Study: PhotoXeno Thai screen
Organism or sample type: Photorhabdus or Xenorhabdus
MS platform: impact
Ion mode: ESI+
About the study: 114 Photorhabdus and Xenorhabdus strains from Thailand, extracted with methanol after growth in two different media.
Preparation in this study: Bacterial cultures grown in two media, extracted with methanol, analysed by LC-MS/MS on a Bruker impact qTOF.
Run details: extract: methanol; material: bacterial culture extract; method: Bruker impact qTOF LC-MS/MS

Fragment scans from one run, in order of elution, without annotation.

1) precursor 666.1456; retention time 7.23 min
133.0852 <1.000>, 177.1122 <0.737>,
155.0985 <0.397>, 124.0796 <0.367>,
102.0662 <0.315>, 146.0930 <0.308>,
221.1385 <0.294>, 199.1259 <0.285>,
243.1515 <0.187>, 265.1641 <0.177>,
168.1071 <0.136>, 188.1029 <0.133>,
166.0899 <0.128>, 144.0767 <0.127>,
190.1201 <0.113>, 117.0898 <0.101>,
131.0692 <0.096>, 309.1906 <0.083>

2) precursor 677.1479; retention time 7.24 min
133.0852 <1.000>, 177.1123 <0.645>,
221.1385 <0.377>, 155.0984 <0.347>,
146.0930 <0.326>, 124.0796 <0.323>,
199.1252 <0.268>, 102.0663 <0.252>,
265.1641 <0.231>, 243.1515 <0.207>,
168.1069 <0.160>, 166.0903 <0.117>,
144.0766 <0.106>, 232.1306 <0.102>,
117.0906 <0.101>, 188.1027 <0.100>,
309.1901 <0.098>, 190.1192 <0.089>

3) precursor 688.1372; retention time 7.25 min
133.0852 <1.000>, 177.1121 <0.727>,
124.0797 <0.447>, 221.1385 <0.380>,
102.0665 <0.305>, 155.0987 <0.289>,
146.0934 <0.265>, 199.1250 <0.256>,
243.1517 <0.205>, 265.1644 <0.202>,
166.0905 <0.156>, 168.1068 <0.146>,
188.1028 <0.128>, 144.0762 <0.106>,
232.1301 <0.106>, 309.1918 <0.105>,
210.1163 <0.094>, 688.1373 <0.091>

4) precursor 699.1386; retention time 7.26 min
133.0852 <1.000>, 177.1119 <0.642>,
221.1385 <0.382>, 124.0798 <0.377>,
155.0983 <0.302>, 146.0931 <0.298>,
102.0663 <0.286>, 199.1251 <0.254>,
265.1645 <0.211>, 168.1068 <0.179>,
243.1516 <0.178>, 166.0901 <0.173>,
144.0762 <0.149>, 699.1439 <0.117>,
117.0901 <0.114>, 188.1038 <0.110>,
309.1917 <0.109>, 232.1293 <0.104>

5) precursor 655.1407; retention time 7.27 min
339.0476 <1.000>, 133.0853 <0.753>,
177.1121 <0.501>, 348.2217 <0.444>,
124.0801 <0.373>, 146.0935 <0.319>,
199.1257 <0.257>, 221.1391 <0.250>,
144.0759 <0.231>, 166.0899 <0.183>,
102.0660 <0.171>, 190.1200 <0.169>,
155.0977 <0.162>, 340.0508 <0.156>,
175.0960 <0.130>, 210.1166 <0.122>,
168.1066 <0.114>, 265.1655 <0.109>

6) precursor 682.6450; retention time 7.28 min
133.0855 <1.000>, 177.1125 <0.567>,
221.1379 <0.416>, 155.0986 <0.399>,
102.0666 <0.390>, 124.0796 <0.368>,
188.1027 <0.312>, 199.1261 <0.287>,
166.0903 <0.271>, 146.0926 <0.249>,
243.1525 <0.221>, 168.1059 <0.211>,
144.0761 <0.187>, 232.1286 <0.157>,
117.0905 <0.149>, 210.1157 <0.146>,
265.1657 <0.129>, 254.1413 <0.116>

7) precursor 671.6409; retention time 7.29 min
133.0854 <1.000>, 177.1122 <0.656>,
124.0796 <0.357>, 146.0935 <0.342>,
221.1376 <0.330>, 348.2211 <0.283>,
168.1065 <0.235>, 102.0661 <0.229>,
155.0978 <0.225>, 166.0905 <0.219>,
144.0763 <0.204>, 199.1246 <0.195>,
190.1191 <0.180>, 669.4498 <0.149>,
188.1025 <0.146>, 265.1649 <0.144>,
210.1165 <0.125>, 117.0912 <0.091>

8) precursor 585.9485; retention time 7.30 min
133.0852 <1.000>, 177.1121 <0.666>,
124.0797 <0.528>, 102.0663 <0.445>,
146.0931 <0.407>, 155.0984 <0.335>,
221.1383 <0.311>, 199.1251 <0.229>,
168.1068 <0.190>, 265.1651 <0.162>,
144.0762 <0.150>, 166.0901 <0.140>,
188.1031 <0.121>, 243.1514 <0.119>,
210.1157 <0.089>, 190.1200 <0.087>,
117.0902 <0.075>, 232.1291 <0.066>

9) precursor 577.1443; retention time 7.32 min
133.0852 <1.000>, 177.1123 <0.634>,
124.0797 <0.529>, 102.0664 <0.510>,
146.0930 <0.413>, 221.1381 <0.367>,
155.0984 <0.354>, 199.1253 <0.266>,
168.1071 <0.193>, 243.1514 <0.160>,
265.1639 <0.134>, 188.1033 <0.130>,
166.0898 <0.127>, 144.0761 <0.114>,
190.1203 <0.106>, 117.0897 <0.086>,
210.1160 <0.085>, 232.1295 <0.072>

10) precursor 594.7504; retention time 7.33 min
133.0853 <1.000>, 177.1122 <0.700>,
124.0797 <0.542>, 102.0663 <0.476>,
146.0934 <0.394>, 155.0986 <0.337>,
221.1382 <0.314>, 199.1252 <0.242>,
168.1069 <0.182>, 243.1514 <0.162>,
265.1648 <0.147>, 144.0761 <0.113>,
190.1198 <0.109>, 166.0900 <0.107>,
188.1026 <0.089>, 210.1161 <0.085>,
117.0902 <0.078>, 131.0698 <0.071>

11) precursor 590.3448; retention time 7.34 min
133.0851 <1.000>, 177.1121 <0.611>,
124.0798 <0.537>, 102.0662 <0.435>,
146.0930 <0.354>, 155.0983 <0.347>,
221.1383 <0.332>, 199.1247 <0.214>,
243.1514 <0.168>, 168.1068 <0.163>,
265.1646 <0.122>, 190.1201 <0.106>,
166.0897 <0.098>, 144.0763 <0.089>,
117.0899 <0.083>, 188.1033 <0.081>,
309.1903 <0.060>, 134.0883 <0.059>

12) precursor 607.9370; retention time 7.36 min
133.0853 <1.000>, 177.1124 <0.622>,
124.0798 <0.511>, 102.0663 <0.445>,
146.0931 <0.406>, 221.1385 <0.312>,
155.0985 <0.302>, 199.1252 <0.229>,
168.1068 <0.200>, 243.1516 <0.147>,
265.1646 <0.134>, 190.1201 <0.108>,
166.0901 <0.095>, 188.1029 <0.093>,
144.0764 <0.086>, 117.0901 <0.068>,
131.0692 <0.062>, 309.1908 <0.060>

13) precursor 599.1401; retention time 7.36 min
133.0851 <1.000>, 177.1121 <0.693>,
124.0797 <0.585>, 102.0664 <0.461>,
146.0932 <0.384>, 155.0983 <0.364>,
221.1386 <0.363>, 199.1251 <0.254>,
168.1071 <0.203>, 265.1649 <0.140>,
595.3301 <0.117>, 144.0767 <0.111>,
243.1516 <0.111>, 190.1203 <0.094>,
117.0899 <0.087>, 166.0901 <0.085>,
595.6651 <0.073>, 188.1033 <0.073>

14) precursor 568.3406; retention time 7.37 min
133.0852 <1.000>, 391.1216 <0.866>,
177.1121 <0.741>, 124.0797 <0.547>,
215.0378 <0.542>, 102.0665 <0.445>,
155.0986 <0.407>, 146.0931 <0.394>,
221.1385 <0.293>, 199.1250 <0.229>,
233.0489 <0.228>, 392.1253 <0.216>,
168.1068 <0.184>, 144.0765 <0.173>,
265.1640 <0.152>, 243.1511 <0.134>,
188.1032 <0.128>, 166.0900 <0.121>

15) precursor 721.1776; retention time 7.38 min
133.0849 <1.000>, 157.0648 <0.845>,
177.1118 <0.669>, 146.0931 <0.468>,
102.0667 <0.368>, 425.1899 <0.350>,
221.1377 <0.341>, 199.1259 <0.333>,
155.0993 <0.332>, 547.1694 <0.305>,
117.0904 <0.267>, 549.1824 <0.251>,
373.1292 <0.228>, 210.1163 <0.219>,
243.1514 <0.216>, 124.0802 <0.214>,
168.1052 <0.198>, 265.1662 <0.175>

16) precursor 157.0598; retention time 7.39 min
128.0612 <1.000>, 155.0599 <0.207>,
129.0676 <0.201>, 127.0538 <0.180>,
115.0532 <0.123>, 102.0451 <0.067>,
117.0686 <0.060>, 126.0453 <0.037>,
103.0528 <0.030>, 141.0691 <0.020>

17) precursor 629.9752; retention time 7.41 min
133.0854 <1.000>, 177.1121 <0.710>,
124.0798 <0.571>, 102.0662 <0.481>,
146.0933 <0.399>, 221.1384 <0.370>,
155.0984 <0.359>, 199.1250 <0.269>,
168.1070 <0.221>, 243.1517 <0.205>,
265.1648 <0.187>, 144.0763 <0.164>,
166.0900 <0.161>, 188.1030 <0.132>,
190.1203 <0.117>, 117.0904 <0.105>,
131.0696 <0.088>, 309.1907 <0.087>

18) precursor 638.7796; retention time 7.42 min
133.0853 <1.000>, 177.1121 <0.717>,
124.0797 <0.549>, 102.0663 <0.432>,
146.0931 <0.402>, 221.1382 <0.367>,
155.0983 <0.334>, 199.1256 <0.260>,
168.1068 <0.208>, 265.1650 <0.206>,
243.1511 <0.170>, 166.0896 <0.169>,
190.1201 <0.152>, 144.0762 <0.141>,
188.1034 <0.121>, 117.0901 <0.111>,
210.1165 <0.092>, 309.1905 <0.089>

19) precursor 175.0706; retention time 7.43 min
128.0612 <1.000>, 117.0690 <0.551>,
115.0531 <0.386>, 129.0681 <0.351>,
155.0597 <0.212>, 127.0535 <0.115>,
157.0644 <0.101>, 118.0728 <0.048>,
116.0593 <0.046>, 130.0719 <0.033>,
107.0480 <0.032>, 145.0644 <0.027>,
102.0447 <0.026>, 131.0851 <0.023>

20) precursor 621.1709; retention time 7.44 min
133.0853 <1.000>, 177.1120 <0.676>,
321.0730 <0.600>, 124.0799 <0.460>,
102.0664 <0.448>, 155.0987 <0.335>,
221.1384 <0.318>, 146.0933 <0.315>,
199.1256 <0.198>, 168.1069 <0.196>,
144.0762 <0.175>, 188.1028 <0.162>,
166.0904 <0.148>, 265.1652 <0.138>,
322.0761 <0.126>, 243.1512 <0.125>,
210.1166 <0.115>, 232.1292 <0.110>

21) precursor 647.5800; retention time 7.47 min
133.0854 <1.000>, 177.1124 <0.522>,
124.0798 <0.442>, 221.1386 <0.320>,
166.0903 <0.314>, 102.0665 <0.309>,
146.0926 <0.285>, 155.0985 <0.275>,
199.1256 <0.210>, 188.1030 <0.201>,
243.1505 <0.177>, 168.1071 <0.165>,
144.0761 <0.162>, 210.1162 <0.152>,
265.1638 <0.123>, 232.1291 <0.106>,
190.1201 <0.096>, 117.0899 <0.096>

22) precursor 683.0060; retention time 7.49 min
133.0853 <1.000>, 177.1121 <0.553>,
124.0798 <0.382>, 102.0662 <0.320>,
221.1381 <0.307>, 146.0929 <0.297>,
155.0983 <0.292>, 199.1254 <0.197>,
144.0762 <0.162>, 168.1064 <0.156>,
188.1034 <0.132>, 243.1509 <0.131>,
265.1647 <0.130>, 166.0897 <0.116>,
190.1197 <0.107>, 117.0897 <0.107>,
210.1157 <0.101>, 232.1288 <0.089>

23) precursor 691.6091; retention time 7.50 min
133.0851 <1.000>, 177.1118 <0.607>,
124.0796 <0.516>, 102.0664 <0.403>,
146.0929 <0.335>, 221.1382 <0.301>,
155.0987 <0.278>, 199.1249 <0.218>,
168.1070 <0.212>, 166.0898 <0.202>,
144.0762 <0.191>, 243.1513 <0.168>,
188.1027 <0.157>, 265.1638 <0.120>,
117.0895 <0.120>, 210.1154 <0.114>,
232.1295 <0.108>, 309.1915 <0.100>

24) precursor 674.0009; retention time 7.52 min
133.0854 <1.000>, 177.1119 <0.620>,
124.0799 <0.351>, 102.0662 <0.307>,
221.1378 <0.281>, 199.1251 <0.264>,
155.0984 <0.246>, 146.0934 <0.243>,
144.0767 <0.230>, 168.1073 <0.227>,
188.1024 <0.198>, 166.0895 <0.183>,
117.0904 <0.169>, 210.1162 <0.167>,
254.1430 <0.152>, 265.1652 <0.138>,
243.1503 <0.112>, 190.1198 <0.094>

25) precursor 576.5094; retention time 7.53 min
133.0853 <1.000>, 177.1121 <0.581>,
124.0798 <0.517>, 102.0663 <0.500>,
146.0931 <0.418>, 221.1380 <0.322>,
155.0985 <0.311>, 199.1250 <0.227>,
168.1064 <0.195>, 265.1646 <0.153>,
166.0899 <0.150>, 144.0761 <0.148>,
243.1522 <0.144>, 188.1030 <0.129>,
190.1198 <0.100>, 210.1165 <0.086>,
117.0908 <0.073>, 232.1296 <0.066>

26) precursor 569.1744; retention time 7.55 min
133.0851 <1.000>, 124.0796 <0.661>,
177.1123 <0.595>, 146.0930 <0.506>,
102.0662 <0.490>, 155.0985 <0.291>,
221.1389 <0.272>, 168.1071 <0.217>,
199.1248 <0.200>, 166.0904 <0.128>,
190.1201 <0.121>, 243.1521 <0.119>,
188.1033 <0.118>, 144.0759 <0.113>,
287.1968 <0.111>, 265.1662 <0.109>,
210.1152 <0.101>, 131.0696 <0.086>

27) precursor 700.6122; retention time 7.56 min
133.0850 <1.000>, 177.1121 <0.546>,
124.0801 <0.405>, 146.0934 <0.368>,
102.0662 <0.351>, 221.1384 <0.330>,
166.0898 <0.253>, 155.0985 <0.238>,
188.1031 <0.226>, 144.0760 <0.219>,
168.1066 <0.187>, 265.1651 <0.180>,
117.0901 <0.169>, 199.1258 <0.138>,
210.1156 <0.131>, 254.1426 <0.120>,
232.1290 <0.111>, 243.1515 <0.106>

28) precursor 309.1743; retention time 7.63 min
157.0645 <1.000>, 129.0684 <0.547>,
128.0615 <0.361>, 136.9739 <0.192>,
115.0536 <0.151>, 158.0658 <0.134>,
117.0687 <0.107>, 270.1504 <0.103>,
155.0585 <0.094>, 130.0717 <0.089>,
155.0430 <0.080>, 271.1519 <0.061>,
141.0700 <0.055>, 158.0819 <0.047>,
103.0532 <0.045>, 127.0537 <0.043>,
152.9465 <0.043>, 156.0609 <0.042>

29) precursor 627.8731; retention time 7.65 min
133.0853 <1.000>, 177.1119 <0.677>,
299.1646 <0.646>, 124.0798 <0.563>,
102.0665 <0.475>, 146.0933 <0.364>,
155.0987 <0.344>, 221.1387 <0.302>,
168.1069 <0.262>, 144.0766 <0.225>,
166.0899 <0.195>, 199.1254 <0.188>,
190.1199 <0.169>, 323.0525 <0.152>,
265.1641 <0.127>, 188.1031 <0.122>,
117.0904 <0.117>, 243.1515 <0.113>

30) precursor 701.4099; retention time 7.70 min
133.0853 <1.000>, 177.1119 <0.645>,
124.0798 <0.420>, 146.0935 <0.339>,
102.0658 <0.332>, 155.0983 <0.269>,
221.1386 <0.247>, 199.1255 <0.215>,
168.1070 <0.206>, 265.1644 <0.183>,
166.0899 <0.169>, 144.0765 <0.166>,
190.1201 <0.136>, 188.1032 <0.127>,
243.1505 <0.127>, 117.0900 <0.126>,
232.1298 <0.108>, 210.1167 <0.104>

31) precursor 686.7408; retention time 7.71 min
133.0853 <1.000>, 102.0660 <0.599>,
124.0798 <0.445>, 177.1127 <0.351>,
146.0933 <0.300>, 144.0763 <0.287>,
166.0902 <0.259>, 155.0977 <0.169>,
188.1023 <0.161>, 117.0904 <0.139>,
221.1387 <0.102>, 168.1067 <0.101>,
210.1158 <0.091>, 232.1304 <0.086>,
193.1114 <0.077>, 190.1196 <0.070>,
131.0688 <0.064>, 175.0951 <0.054>

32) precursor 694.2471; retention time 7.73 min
133.0852 <1.000>, 124.0799 <0.575>,
102.0665 <0.574>, 146.0935 <0.336>,
144.0761 <0.285>, 177.1121 <0.282>,
166.0896 <0.199>, 403.2792 <0.171>,
342.2635 <0.163>, 117.0903 <0.141>,
155.0978 <0.141>, 168.1075 <0.132>,
188.1032 <0.124>, 221.1380 <0.121>,
210.1180 <0.117>, 131.0689 <0.088>,
199.1246 <0.081>, 232.1301 <0.077>

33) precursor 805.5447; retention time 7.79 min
403.2802 <1.000>, 342.2639 <0.361>,
404.2827 <0.225>, 133.0853 <0.112>,
343.2669 <0.079>, 296.2585 <0.062>,
177.1120 <0.058>, 324.2547 <0.052>,
102.0665 <0.052>, 278.2479 <0.041>,
124.0793 <0.033>, 405.2861 <0.033>,
295.2258 <0.030>, 104.0328 <0.029>,
146.0927 <0.028>, 280.2632 <0.023>,
253.2168 <0.021>

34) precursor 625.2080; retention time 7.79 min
133.0853 <1.000>, 102.0663 <0.702>,
124.0798 <0.571>, 177.1122 <0.348>,
146.0934 <0.334>, 166.0897 <0.207>,
144.0758 <0.187>, 155.0983 <0.151>,
168.1074 <0.085>, 134.0888 <0.079>,
188.1033 <0.077>, 117.0896 <0.075>,
221.1384 <0.072>, 131.0697 <0.050>,
210.1164 <0.046>, 178.1160 <0.038>,
115.0744 <0.037>, 199.1265 <0.035>

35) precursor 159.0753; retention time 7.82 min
115.0533 <1.000>, 117.0689 <0.746>,
128.0610 <0.515>, 144.0563 <0.272>,
116.0601 <0.258>, 105.0686 <0.135>,
141.0693 <0.127>, 131.0848 <0.123>,
129.0672 <0.107>, 103.0525 <0.063>,
118.0708 <0.051>, 145.0601 <0.047>,
132.0886 <0.043>, 127.0543 <0.038>,
107.0468 <0.037>, 159.0792 <0.036>,
155.0599 <0.036>, 105.0311 <0.030>

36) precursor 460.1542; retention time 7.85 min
442.1472 <1.000>, 102.0659 <0.304>,
134.0275 <0.170>, 117.0684 <0.163>,
443.1503 <0.132>, 131.0882 <0.117>,
124.0803 <0.113>, 220.0905 <0.091>,
460.1578 <0.084>, 286.0834 <0.080>,
379.1431 <0.067>, 134.9790 <0.061>,
261.1181 <0.058>, 159.0781 <0.057>,
177.1131 <0.057>, 212.0533 <0.054>,
399.1192 <0.054>, 427.1654 <0.054>

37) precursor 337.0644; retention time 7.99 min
106.0640 <1.000>, 286.0471 <0.327>,
329.1856 <0.319>, 185.1649 <0.308>,
179.9632 <0.260>, 149.0208 <0.219>,
320.1813 <0.216>, 301.0689 <0.205>,
333.0842 <0.170>, 170.0462 <0.168>,
134.9580 <0.159>, 171.1491 <0.143>,
101.9489 <0.138>, 272.0589 <0.138>,
197.0634 <0.130>, 227.0389 <0.130>,
323.9976 <0.127>, 133.9575 <0.124>

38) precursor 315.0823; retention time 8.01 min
315.0868 <1.000>, 254.0569 <0.532>,
208.0534 <0.460>, 197.0594 <0.338>,
282.0524 <0.324>, 226.0623 <0.284>,
285.0412 <0.236>, 236.0485 <0.201>,
135.0908 <0.191>, 152.0605 <0.161>,
271.0595 <0.121>, 248.1769 <0.106>,
225.0549 <0.102>, 300.0640 <0.096>,
209.0605 <0.094>, 168.0565 <0.091>,
180.0560 <0.088>, 198.0641 <0.086>

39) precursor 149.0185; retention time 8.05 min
121.0373 <1.000>, 103.0517 <0.189>,
131.0491 <0.155>, 134.9188 <0.118>,
104.0562 <0.110>, 131.0695 <0.102>,
98.0005 <0.076>, 95.0462 <0.071>,
122.0417 <0.068>, 114.9945 <0.066>,
120.0167 <0.066>, 145.0136 <0.066>,
134.0824 <0.063>, 121.0771 <0.055>,
108.9869 <0.052>, 119.0823 <0.052>,
128.0476 <0.052>, 118.0678 <0.050>

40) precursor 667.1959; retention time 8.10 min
133.0851 <1.000>, 124.0796 <0.580>,
102.0663 <0.564>, 177.1123 <0.365>,
146.0934 <0.260>, 166.0900 <0.206>,
155.0983 <0.168>, 144.0768 <0.150>,
117.0897 <0.106>, 168.1066 <0.099>,
221.1380 <0.083>, 188.1028 <0.078>,
210.1154 <0.066>, 111.0713 <0.055>,
134.0886 <0.055>, 199.1270 <0.051>,
115.0747 <0.050>, 131.0701 <0.046>

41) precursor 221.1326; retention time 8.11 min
149.0226 <1.000>, 121.0282 <0.191>,
150.0273 <0.111>, 191.0854 <0.084>,
134.9553 <0.080>, 154.0783 <0.078>,
146.0592 <0.065>, 192.0905 <0.042>,
181.0644 <0.034>, 178.0790 <0.033>,
179.0857 <0.032>, 153.0703 <0.028>,
115.0533 <0.027>, 128.0627 <0.027>,
141.0685 <0.026>, 165.0707 <0.024>,
182.0708 <0.022>, 103.0519 <0.021>

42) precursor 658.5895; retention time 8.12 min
133.0853 <1.000>, 102.0662 <0.679>,
124.0797 <0.583>, 177.1122 <0.357>,
146.0928 <0.325>, 144.0760 <0.213>,
117.0905 <0.145>, 221.1382 <0.135>,
155.0984 <0.134>, 166.0899 <0.121>,
188.1036 <0.099>, 168.1066 <0.074>,
131.0690 <0.065>, 113.0586 <0.063>,
210.1167 <0.059>, 115.0738 <0.057>,
232.1287 <0.056>, 175.0964 <0.053>

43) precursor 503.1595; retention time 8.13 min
133.0857 <1.000>, 102.0663 <0.964>,
124.0798 <0.757>, 258.1110 <0.253>,
177.1113 <0.242>, 168.1067 <0.225>,
260.1266 <0.190>, 146.0913 <0.162>,
155.0991 <0.152>, 117.0894 <0.146>,
239.1084 <0.126>, 131.0700 <0.107>,
316.0839 <0.091>, 166.0905 <0.088>,
134.0895 <0.081>, 211.1429 <0.079>,
144.0788 <0.076>, 302.0719 <0.076>

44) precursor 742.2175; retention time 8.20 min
133.0854 <1.000>, 102.0661 <0.471>,
177.1125 <0.387>, 124.0800 <0.307>,
146.0927 <0.283>, 166.0890 <0.206>,
117.0904 <0.166>, 155.0991 <0.159>,
144.0757 <0.133>, 99.0782 <0.103>,
738.1742 <0.093>, 188.1038 <0.075>,
232.1270 <0.074>, 113.0591 <0.073>,
199.1269 <0.067>, 134.0880 <0.067>,
738.4231 <0.065>, 131.0700 <0.064>

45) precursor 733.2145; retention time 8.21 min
133.0851 <1.000>, 102.0663 <0.577>,
177.1120 <0.400>, 124.0796 <0.399>,
144.0762 <0.332>, 146.0930 <0.275>,
166.0897 <0.246>, 315.1599 <0.184>,
155.0974 <0.172>, 117.0900 <0.170>,
168.1079 <0.144>, 210.1158 <0.130>,
188.1024 <0.118>, 221.1374 <0.101>,
232.1299 <0.096>, 190.1182 <0.091>,
287.0539 <0.084>, 131.0700 <0.077>

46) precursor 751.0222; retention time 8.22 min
133.0850 <1.000>, 102.0661 <0.550>,
177.1122 <0.337>, 124.0791 <0.334>,
144.0768 <0.320>, 146.0929 <0.281>,
166.0902 <0.262>, 749.4306 <0.228>,
749.1779 <0.212>, 188.1034 <0.209>,
117.0897 <0.199>, 748.9307 <0.162>,
155.0979 <0.161>, 210.1165 <0.150>,
221.1382 <0.142>, 99.0776 <0.132>,
113.0592 <0.107>, 221.1192 <0.091>

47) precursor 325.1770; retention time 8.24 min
325.1805 <1.000>, 120.0795 <0.504>,
117.0686 <0.366>, 166.0867 <0.083>,
121.0846 <0.058>, 115.0534 <0.055>,
103.0532 <0.051>, 261.1836 <0.048>,
118.0713 <0.047>, 198.2215 <0.038>,
272.0308 <0.038>, 137.9205 <0.033>,
168.9170 <0.030>, 152.9441 <0.029>,
310.1586 <0.028>, 95.0844 <0.027>,
129.0687 <0.026>, 150.9510 <0.025>

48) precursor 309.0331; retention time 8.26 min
155.0848 <1.000>, 270.1467 <0.824>,
153.0704 <0.523>, 95.0853 <0.399>,
136.9728 <0.399>, 133.0996 <0.363>,
97.0984 <0.285>, 97.0629 <0.228>,
109.0986 <0.223>, 117.0689 <0.207>,
122.1031 <0.207>, 96.0881 <0.202>,
271.1499 <0.202>, 133.0562 <0.192>,
135.0912 <0.187>, 135.1148 <0.187>,
152.9440 <0.187>, 181.1597 <0.187>

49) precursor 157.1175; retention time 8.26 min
128.0611 <1.000>, 155.0846 <0.525>,
153.0685 <0.482>, 115.0530 <0.473>,
129.0687 <0.336>, 154.0763 <0.324>,
155.0591 <0.312>, 127.0521 <0.245>,
152.0614 <0.242>, 126.0461 <0.171>,
116.0562 <0.073>, 101.0374 <0.065>,
106.9900 <0.045>, 145.0632 <0.040>,
116.9743 <0.039>, 126.0618 <0.039>,
142.0758 <0.038>, 95.0473 <0.035>

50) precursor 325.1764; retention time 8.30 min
120.0799 <1.000>, 325.1807 <0.901>,
117.0691 <0.587>, 166.0847 <0.234>,
103.0530 <0.082>, 121.0834 <0.068>,
118.0719 <0.059>, 310.1571 <0.058>,
261.1841 <0.051>, 198.2211 <0.050>,
115.0537 <0.039>, 152.9470 <0.036>,
129.0693 <0.036>, 309.9777 <0.028>,
199.2251 <0.025>, 131.0612 <0.025>,
168.9163 <0.022>, 131.0841 <0.021>

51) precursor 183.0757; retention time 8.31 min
128.0616 <1.000>, 165.0695 <0.933>,
115.0526 <0.921>, 153.0686 <0.714>,
155.0847 <0.676>, 129.0689 <0.486>,
152.0611 <0.480>, 127.0531 <0.344>,
155.0600 <0.327>, 154.0757 <0.309>,
97.9684 <0.221>, 139.0533 <0.213>,
181.0661 <0.207>, 141.0683 <0.186>,
153.8443 <0.180>, 116.0590 <0.158>,
157.0638 <0.123>, 166.0723 <0.115>

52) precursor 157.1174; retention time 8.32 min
128.0611 <1.000>, 153.0695 <0.747>,
115.0534 <0.693>, 155.0593 <0.575>,
155.0843 <0.397>, 152.0605 <0.371>,
127.0528 <0.331>, 129.0694 <0.275>,
154.0752 <0.166>, 116.0582 <0.154>,
126.0445 <0.150>, 105.0434 <0.118>,
144.0807 <0.101>, 116.9749 <0.087>,
129.0434 <0.085>, 101.0362 <0.081>,
140.0631 <0.065>, 142.0744 <0.065>

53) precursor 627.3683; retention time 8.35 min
133.0852 <1.000>, 102.0664 <0.636>,
124.0797 <0.600>, 177.1120 <0.376>,
146.0927 <0.325>, 155.0859 <0.228>,
183.0801 <0.214>, 144.0760 <0.195>,
166.0900 <0.191>, 117.0902 <0.135>,
188.1032 <0.106>, 168.1070 <0.098>,
221.1382 <0.095>, 111.0717 <0.088>,
131.0689 <0.081>, 99.0787 <0.077>,
210.1161 <0.065>, 134.0884 <0.062>

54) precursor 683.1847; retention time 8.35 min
133.0851 <1.000>, 102.0661 <0.619>,
124.0799 <0.618>, 177.1124 <0.386>,
144.0761 <0.318>, 146.0933 <0.307>,
155.0981 <0.210>, 166.0897 <0.193>,
188.1026 <0.159>, 117.0905 <0.109>,
221.1376 <0.109>, 168.1064 <0.099>,
99.0793 <0.098>, 131.0697 <0.091>,
134.0892 <0.083>, 190.1199 <0.082>,
210.1165 <0.074>, 115.0749 <0.065>

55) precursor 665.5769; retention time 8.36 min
133.0855 <1.000>, 177.1120 <0.560>,
124.0797 <0.529>, 102.0664 <0.406>,
146.0930 <0.356>, 221.1379 <0.266>,
155.0985 <0.246>, 168.1070 <0.213>,
117.0901 <0.211>, 166.0901 <0.187>,
190.1196 <0.155>, 144.0766 <0.150>,
188.1029 <0.142>, 199.1255 <0.133>,
210.1160 <0.116>, 265.1646 <0.110>,
232.1287 <0.105>, 99.0794 <0.093>

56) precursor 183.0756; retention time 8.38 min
165.0697 <1.000>, 155.0849 <0.993>,
153.0692 <0.920>, 115.0533 <0.839>,
128.0611 <0.612>, 129.0687 <0.442>,
154.0763 <0.380>, 155.0599 <0.333>,
152.0617 <0.278>, 127.0534 <0.227>,
181.0648 <0.160>, 166.0733 <0.149>,
141.0691 <0.147>, 156.0882 <0.133>,
164.0629 <0.081>, 116.0572 <0.078>,
168.0568 <0.069>, 139.0534 <0.063>

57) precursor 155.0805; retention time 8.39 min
128.0613 <1.000>, 153.0696 <0.839>,
115.0530 <0.793>, 152.0614 <0.510>,
127.0535 <0.455>, 129.0690 <0.425>,
151.0531 <0.095>, 116.0582 <0.091>,
145.0645 <0.072>, 126.0462 <0.072>,
130.0730 <0.067>, 139.0546 <0.058>,
141.0682 <0.047>, 105.0430 <0.046>,
129.0453 <0.037>, 140.0618 <0.031>,
102.0455 <0.031>, 103.0510 <0.022>

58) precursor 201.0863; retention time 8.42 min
155.0848 <1.000>, 115.0534 <0.873>,
128.0612 <0.740>, 129.0686 <0.511>,
153.0692 <0.510>, 117.0688 <0.397>,
143.0848 <0.314>, 154.0760 <0.288>,
155.0600 <0.279>, 165.0699 <0.231>,
141.0692 <0.146>, 127.0532 <0.141>,
116.0596 <0.134>, 156.0883 <0.114>,
183.0809 <0.113>, 152.0616 <0.112>,
133.0641 <0.064>, 105.0433 <0.054>

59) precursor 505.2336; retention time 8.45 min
102.0661 <1.000>, 133.0850 <0.717>,
124.0801 <0.467>, 177.1135 <0.261>,
505.2378 <0.259>, 146.0943 <0.182>,
115.0737 <0.108>, 155.0987 <0.105>,
135.0903 <0.103>, 195.0028 <0.101>,
307.0574 <0.100>, 134.0894 <0.099>,
144.0762 <0.095>, 427.1935 <0.087>,
463.1907 <0.087>, 182.0586 <0.082>,
111.0715 <0.081>, 113.0593 <0.073>

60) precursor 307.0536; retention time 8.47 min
135.0910 <1.000>, 118.0643 <0.451>,
106.0641 <0.208>, 199.1794 <0.124>,
136.0945 <0.103>, 227.1757 <0.101>,
248.1748 <0.090>, 203.1548 <0.083>,
95.0836 <0.037>, 152.9446 <0.035>,
108.0779 <0.034>, 136.9744 <0.033>,
119.0690 <0.031>, 200.1831 <0.031>,
209.1146 <0.027>, 204.1571 <0.023>,
121.0801 <0.022>

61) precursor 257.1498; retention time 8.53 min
254.0811 <1.000>, 117.0687 <0.882>,
157.0649 <0.796>, 129.0689 <0.480>,
128.0612 <0.463>, 115.0526 <0.440>,
226.0863 <0.290>, 155.0590 <0.228>,
134.9566 <0.204>, 255.0859 <0.190>,
158.0690 <0.188>, 111.0456 <0.185>,
257.1533 <0.173>, 165.0700 <0.169>,
118.0723 <0.126>, 130.0713 <0.126>,
156.0784 <0.121>, 227.0907 <0.119>

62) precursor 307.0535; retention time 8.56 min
135.0909 <1.000>, 136.9734 <0.452>,
118.0645 <0.417>, 199.1795 <0.256>,
106.0643 <0.212>, 209.1168 <0.204>,
248.1759 <0.192>, 134.9578 <0.155>,
154.9402 <0.153>, 290.2147 <0.111>,
129.0700 <0.107>, 270.0569 <0.089>,
157.0624 <0.087>, 152.9441 <0.085>,
136.0919 <0.082>, 131.0715 <0.080>,
157.0986 <0.078>, 227.1759 <0.074>

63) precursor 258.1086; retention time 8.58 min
117.0690 <1.000>, 254.0801 <0.865>,
255.0830 <0.442>, 115.0525 <0.286>,
226.0865 <0.283>, 111.0434 <0.243>,
157.0645 <0.229>, 129.0684 <0.169>,
227.0910 <0.158>, 154.0630 <0.115>,
134.9556 <0.109>, 118.0722 <0.089>,
101.9476 <0.088>, 153.0680 <0.078>,
128.0615 <0.070>, 185.0579 <0.065>,
127.0745 <0.062>, 141.0678 <0.058>

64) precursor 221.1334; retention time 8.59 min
149.0218 <1.000>, 191.0857 <0.394>,
134.9544 <0.386>, 146.0592 <0.372>,
133.0114 <0.249>, 192.0936 <0.239>,
138.0461 <0.159>, 149.0050 <0.142>,
121.0281 <0.135>, 189.0319 <0.128>,
95.0823 <0.118>, 128.0589 <0.118>,
104.0516 <0.116>, 144.0790 <0.116>,
162.0134 <0.116>, 117.0071 <0.104>,
117.0666 <0.101>, 129.0691 <0.101>

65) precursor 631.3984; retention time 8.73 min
327.1962 <1.000>, 133.0852 <0.676>,
102.0663 <0.515>, 124.0798 <0.362>,
177.1121 <0.277>, 146.0926 <0.190>,
328.1999 <0.175>, 117.0899 <0.171>,
144.0760 <0.165>, 166.0894 <0.134>,
155.0983 <0.120>, 99.0787 <0.088>,
168.1061 <0.080>, 131.0699 <0.071>,
115.0740 <0.070>, 188.1037 <0.062>,
221.1377 <0.062>, 113.0581 <0.048>

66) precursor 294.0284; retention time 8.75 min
190.0855 <1.000>, 205.1091 <0.427>,
266.1165 <0.365>, 237.0921 <0.342>,
135.0432 <0.278>, 105.0314 <0.252>,
236.0821 <0.224>, 220.0880 <0.213>,
280.1307 <0.213>, 165.0693 <0.208>,
238.0909 <0.203>, 281.1402 <0.198>,
107.0477 <0.172>, 282.1449 <0.157>,
191.0872 <0.152>, 250.0943 <0.146>,
171.0572 <0.121>, 279.1398 <0.121>

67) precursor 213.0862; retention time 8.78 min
107.0477 <1.000>, 165.0697 <0.738>,
152.0612 <0.670>, 135.0433 <0.435>,
103.0530 <0.300>, 167.0854 <0.276>,
166.0767 <0.197>, 128.0609 <0.189>,
177.0692 <0.167>, 176.0618 <0.161>,
141.0691 <0.128>, 194.0727 <0.095>,
108.0515 <0.094>, 109.0273 <0.094>,
129.0675 <0.088>, 153.0661 <0.087>,
151.0531 <0.085>, 115.0534 <0.081>

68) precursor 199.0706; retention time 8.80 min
152.0623 <1.000>, 165.0694 <0.834>,
153.0675 <0.762>, 154.0749 <0.404>,
181.0649 <0.382>, 128.0605 <0.380>,
115.0534 <0.337>, 166.0730 <0.294>,
169.1334 <0.283>, 98.0580 <0.265>,
195.0807 <0.254>, 155.0573 <0.230>,
124.1115 <0.211>, 167.0883 <0.203>,
151.0523 <0.177>, 142.1400 <0.147>,
197.0622 <0.144>, 168.0549 <0.142>

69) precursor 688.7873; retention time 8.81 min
133.0860 <1.000>, 124.0788 <0.762>,
102.0666 <0.671>, 177.1126 <0.333>,
146.0925 <0.265>, 117.0895 <0.233>,
255.1374 <0.215>, 155.0990 <0.164>,
192.1236 <0.158>, 210.1147 <0.158>,
144.0751 <0.154>, 166.0902 <0.154>,
115.0739 <0.148>, 221.1378 <0.135>,
99.0785 <0.131>, 134.0900 <0.125>,
182.0594 <0.122>, 188.1002 <0.118>

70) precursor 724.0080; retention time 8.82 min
133.0854 <1.000>, 177.1120 <0.609>,
102.0661 <0.447>, 124.0791 <0.426>,
168.1065 <0.339>, 117.0903 <0.311>,
221.1393 <0.309>, 99.0790 <0.301>,
157.1212 <0.282>, 265.1651 <0.264>,
166.0903 <0.239>, 144.0764 <0.216>,
155.0985 <0.215>, 146.0923 <0.211>,
255.1376 <0.204>, 131.0690 <0.192>,
188.1031 <0.168>, 199.1259 <0.149>

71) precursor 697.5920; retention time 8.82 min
133.0855 <1.000>, 102.0655 <0.493>,
124.0801 <0.421>, 177.1125 <0.386>,
146.0927 <0.288>, 221.1370 <0.276>,
695.3961 <0.256>, 117.0901 <0.248>,
157.1221 <0.203>, 168.1066 <0.202>,
309.1884 <0.184>, 695.5673 <0.180>,
265.1667 <0.162>, 99.0782 <0.155>,
155.0983 <0.140>, 695.2384 <0.133>,
255.1412 <0.120>, 694.7925 <0.114>

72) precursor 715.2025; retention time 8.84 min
133.0855 <1.000>, 177.1128 <0.490>,
124.0795 <0.387>, 102.0662 <0.337>,
146.0927 <0.293>, 221.1379 <0.271>,
168.1067 <0.221>, 155.0988 <0.219>,
117.0907 <0.218>, 265.1663 <0.216>,
199.1245 <0.213>, 115.0745 <0.173>,
99.0791 <0.156>, 712.6107 <0.147>,
712.4084 <0.146>, 309.1952 <0.143>,
144.0749 <0.118>, 190.1209 <0.118>

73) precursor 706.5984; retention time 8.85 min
133.0855 <1.000>, 124.0795 <0.746>,
102.0661 <0.647>, 146.0925 <0.516>,
177.1114 <0.370>, 563.5013 <0.350>,
155.0991 <0.346>, 702.5649 <0.309>,
117.0892 <0.257>, 168.1068 <0.248>,
99.0795 <0.243>, 115.0738 <0.199>,
144.0791 <0.188>, 113.0594 <0.176>,
232.1290 <0.154>, 702.3876 <0.147>,
427.2416 <0.138>, 692.9083 <0.133>

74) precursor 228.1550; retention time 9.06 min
152.1429 <1.000>, 182.1539 <0.617>,
129.0094 <0.423>, 155.9913 <0.323>,
181.0958 <0.274>, 161.9971 <0.269>,
125.0240 <0.249>, 127.1094 <0.239>,
128.9617 <0.239>, 100.9325 <0.234>,
147.9998 <0.234>, 162.0172 <0.234>,
109.1000 <0.224>, 143.0053 <0.224>,
180.0036 <0.224>, 155.0486 <0.219>,
95.0843 <0.204>, 176.0133 <0.199>
